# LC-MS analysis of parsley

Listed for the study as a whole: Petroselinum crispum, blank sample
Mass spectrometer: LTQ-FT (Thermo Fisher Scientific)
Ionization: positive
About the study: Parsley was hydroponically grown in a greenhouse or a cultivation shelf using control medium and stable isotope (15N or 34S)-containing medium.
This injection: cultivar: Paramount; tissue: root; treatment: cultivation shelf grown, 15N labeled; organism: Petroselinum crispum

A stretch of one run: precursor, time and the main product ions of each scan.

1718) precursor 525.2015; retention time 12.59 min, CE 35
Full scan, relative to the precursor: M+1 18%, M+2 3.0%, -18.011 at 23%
181.1301 7
183.1694 17
303.0787 5
325.2806 16
326.6881 19
343.3464 23
344.2173 17
345.0062 16
353.7230 6
362.1304 52
362.7675 37
389.2711 5
405.2675 7
420.2825 10
427.4098 4
442.2216 6
443.3828 100
444.3533 34
452.8503 7
469.7211 6
486.8514 4
488.3890 4
489.8137 5
507.0043 38

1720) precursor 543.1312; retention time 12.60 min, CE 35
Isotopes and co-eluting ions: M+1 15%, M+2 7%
381.2193 100

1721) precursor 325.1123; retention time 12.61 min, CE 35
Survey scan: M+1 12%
144.8706 5
162.9965 17
268.1658 100
269.2810 21
271.0231 5
288.8510 16

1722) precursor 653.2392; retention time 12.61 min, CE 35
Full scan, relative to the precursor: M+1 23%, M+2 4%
271.0650 4
288.9663 10
309.2141 14
311.1259 20
324.9829 99
403.2455 7
490.7877 100
491.4270 26
505.1461 12
513.3913 11
571.0955 10
581.0887 10
635.5773 8

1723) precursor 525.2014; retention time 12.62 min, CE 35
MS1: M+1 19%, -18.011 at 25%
181.0807 6
182.9801 40
268.2795 5
269.0447 6
279.1555 21
290.7458 6
308.1890 5
324.8494 10
325.9548 16
326.6858 7
343.1355 15
344.8207 26
353.8456 32
362.2526 77
403.2533 16
434.0425 51
444.4399 100
479.6819 13
481.2232 11
506.2004 36
506.9039 81

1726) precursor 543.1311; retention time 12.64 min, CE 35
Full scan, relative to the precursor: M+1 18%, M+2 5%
381.2310 100

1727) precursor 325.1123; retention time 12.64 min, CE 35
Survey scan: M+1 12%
162.9893 12
268.1238 100
269.2643 25
271.0168 4
288.8564 11

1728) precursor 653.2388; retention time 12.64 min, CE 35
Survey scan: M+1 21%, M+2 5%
271.0542 20
288.9601 12
307.1536 7
308.7421 9
311.0225 22
325.0749 60
470.9984 11
486.7012 4
490.2545 6
490.9290 100
563.5310 7
595.5617 6
635.4643 7

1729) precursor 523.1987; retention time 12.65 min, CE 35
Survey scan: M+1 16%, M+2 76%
163.0022 8
179.2016 9
181.0747 8
324.3751 8
325.0150 86
325.9356 5
341.1494 8
343.1194 21
486.7104 33
487.4278 7
488.1447 4
504.4863 100
505.3547 11

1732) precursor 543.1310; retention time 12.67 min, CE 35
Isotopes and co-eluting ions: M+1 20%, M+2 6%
381.1434 100

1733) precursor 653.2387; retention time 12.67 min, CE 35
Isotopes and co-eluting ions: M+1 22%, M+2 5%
227.0662 8
289.0127 8
311.0504 57
314.1478 4
325.2083 58
333.8714 6
341.1626 7
342.3419 5
471.2747 27
485.1493 14
491.1064 100
507.2698 16
555.4163 9
589.2121 14
635.2171 25

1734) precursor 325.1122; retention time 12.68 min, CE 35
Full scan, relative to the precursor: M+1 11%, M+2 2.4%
163.0335 7
268.1767 100
269.1942 22
289.0204 5

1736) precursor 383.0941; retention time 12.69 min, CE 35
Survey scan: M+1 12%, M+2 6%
136.0958 6
175.0235 6
200.9166 26
201.9916 5
203.0737 12
204.1510 5
205.0767 10
210.9349 5
220.1371 18
221.0771 83
230.9561 7
237.1317 30
263.0911 4
266.1756 7
275.0447 9
279.1068 15
292.2282 22
293.3427 6
304.9755 7
310.6710 4
319.2914 6
337.0978 7
345.0219 5
347.3336 11
355.3076 8
364.1700 17
365.2594 100
373.9612 6

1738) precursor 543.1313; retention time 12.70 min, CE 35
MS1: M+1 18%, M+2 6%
381.1638 100

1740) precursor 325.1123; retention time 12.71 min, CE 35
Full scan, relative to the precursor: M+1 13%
162.9922 5
268.1848 100
269.2122 20

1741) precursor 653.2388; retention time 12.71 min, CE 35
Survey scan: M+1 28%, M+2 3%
288.7443 9
307.3253 40
308.2961 29
311.1417 11
325.2674 82
342.0331 18
342.8542 23
471.3057 64
489.0251 19
489.9087 27
491.0891 100
506.4460 7
512.2725 27
580.3293 17

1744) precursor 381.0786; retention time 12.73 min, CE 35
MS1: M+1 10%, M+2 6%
201.0979 64
219.0397 100
290.2225 19
335.2079 9
363.3468 14

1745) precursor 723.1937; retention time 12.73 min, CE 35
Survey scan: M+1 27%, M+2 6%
349.4127 14
396.9784 16
441.0433 100
500.9753 24
543.0216 6
560.1610 17
561.1545 18
575.9116 11
617.0167 7
704.5993 5

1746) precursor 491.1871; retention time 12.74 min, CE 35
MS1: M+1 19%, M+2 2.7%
149.0756 100

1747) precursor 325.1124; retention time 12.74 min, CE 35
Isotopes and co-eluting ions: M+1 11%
162.9619 8
268.2067 100
269.2145 18
271.0839 6
288.9276 14

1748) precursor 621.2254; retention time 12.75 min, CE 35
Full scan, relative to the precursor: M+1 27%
279.2579 4
396.8193 28
440.4528 7
459.3756 10
603.1143 100

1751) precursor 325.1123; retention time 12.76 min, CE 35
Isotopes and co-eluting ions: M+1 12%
127.0623 12
144.9474 19
162.9339 27
247.0488 4
253.0706 10
259.0173 12
268.2223 100
269.2240 23
271.0879 30
288.2494 14
288.9406 78
307.0760 9

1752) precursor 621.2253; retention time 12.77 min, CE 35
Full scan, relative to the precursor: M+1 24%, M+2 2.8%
197.1966 8
278.1128 23
279.1344 15
325.2599 13
423.3768 40
453.2346 20
459.2907 100
473.4857 8
481.4807 20
533.3277 6
561.8578 13
603.2189 29

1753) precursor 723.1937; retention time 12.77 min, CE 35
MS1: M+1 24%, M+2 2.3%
236.2852 100

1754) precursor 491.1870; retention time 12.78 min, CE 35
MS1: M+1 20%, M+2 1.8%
149.0520 100

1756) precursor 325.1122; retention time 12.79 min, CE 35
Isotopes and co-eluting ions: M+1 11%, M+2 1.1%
127.0320 12
144.9723 18
163.0288 23
223.0326 4
253.0726 10
258.9541 14
268.2136 30
269.3135 8
271.1061 34
288.8875 100
307.1096 10

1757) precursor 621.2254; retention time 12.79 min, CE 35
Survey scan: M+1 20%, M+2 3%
277.3274 57
398.6607 100
441.2184 49
561.0306 22
563.3056 26

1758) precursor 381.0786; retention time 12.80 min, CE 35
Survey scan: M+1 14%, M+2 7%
200.9992 95
219.0818 100

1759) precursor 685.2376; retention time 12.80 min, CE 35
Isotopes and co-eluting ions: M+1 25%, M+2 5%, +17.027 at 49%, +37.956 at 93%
534.4986 100

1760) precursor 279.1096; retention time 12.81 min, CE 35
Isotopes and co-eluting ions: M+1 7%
130.9603 30
148.9863 100
